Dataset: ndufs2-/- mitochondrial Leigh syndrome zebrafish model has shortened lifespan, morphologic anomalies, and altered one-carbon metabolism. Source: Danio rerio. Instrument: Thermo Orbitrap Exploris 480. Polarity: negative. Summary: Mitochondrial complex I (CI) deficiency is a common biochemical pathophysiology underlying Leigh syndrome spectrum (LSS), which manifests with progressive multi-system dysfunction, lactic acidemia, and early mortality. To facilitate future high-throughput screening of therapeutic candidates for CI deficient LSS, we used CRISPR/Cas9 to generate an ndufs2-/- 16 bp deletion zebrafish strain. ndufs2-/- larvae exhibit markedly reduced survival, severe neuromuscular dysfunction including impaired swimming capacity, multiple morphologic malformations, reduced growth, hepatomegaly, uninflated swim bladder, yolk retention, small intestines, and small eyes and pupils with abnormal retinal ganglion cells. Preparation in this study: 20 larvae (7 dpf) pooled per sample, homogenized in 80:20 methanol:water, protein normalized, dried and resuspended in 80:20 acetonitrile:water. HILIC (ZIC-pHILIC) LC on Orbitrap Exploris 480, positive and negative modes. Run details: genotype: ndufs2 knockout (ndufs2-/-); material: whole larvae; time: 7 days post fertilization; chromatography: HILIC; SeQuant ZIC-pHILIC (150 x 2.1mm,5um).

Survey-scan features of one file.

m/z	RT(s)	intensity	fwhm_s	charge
140.012	520	2.5e7	7	-
130.051	520	4.5e6	6	-
343.020	520	3.2e6	7	-
200.033	520	2.4e6	10	-
210.029	521	2.6e7	4	-
88.041	521	5.2e6	17	-
128.010	521	3.5e6	50	-
174.041	523	3.6e8	7	1
96.970	523	9.4e6	4	-
346.055	523	3.9e6	10	1
382.043	523	3.9e6	7	1
114.020	524	3.6e6	7	1
210.029	525	1.3e8	6	1
232.011	525	3.5e6	13	1
421.065	527	4.2e7	9	1
96.970	527	1.9e7	10	-
632.101	527	1.6e7	7	1
192.018	527	1.3e7	10	1
607.078	527	1.0e7	6	-
843.137	527	7.1e6	7	1
289.995	527	6.5e6	7	1
1054.173	527	3.0e6	7	1
120.981	527	2.6e6	9	-
176.936	527	2.6e6	10	-
174.041	530	3.1e8	11	1
255.234	530	1.3e7	50	-
112.052	530	6.7e6	9	1
289.995	530	3.1e6	4	1
613.141	531	5.8e6	11	1
302.534	531	3.4e6	10	2
221.061	533	1.3e7	11	1
128.036	533	8.8e6	11	-
156.031	533	5.0e6	9	1
606.075	534	7.4e7	13	1
112.052	534	6.7e6	6	-
445.054	534	3.6e6	10	1
130.088	534	3.5e6	16	-
181.015	534	3.0e6	7	1
129.020	534	2.9e6	11	1
96.970	535	5.5e7	7	-
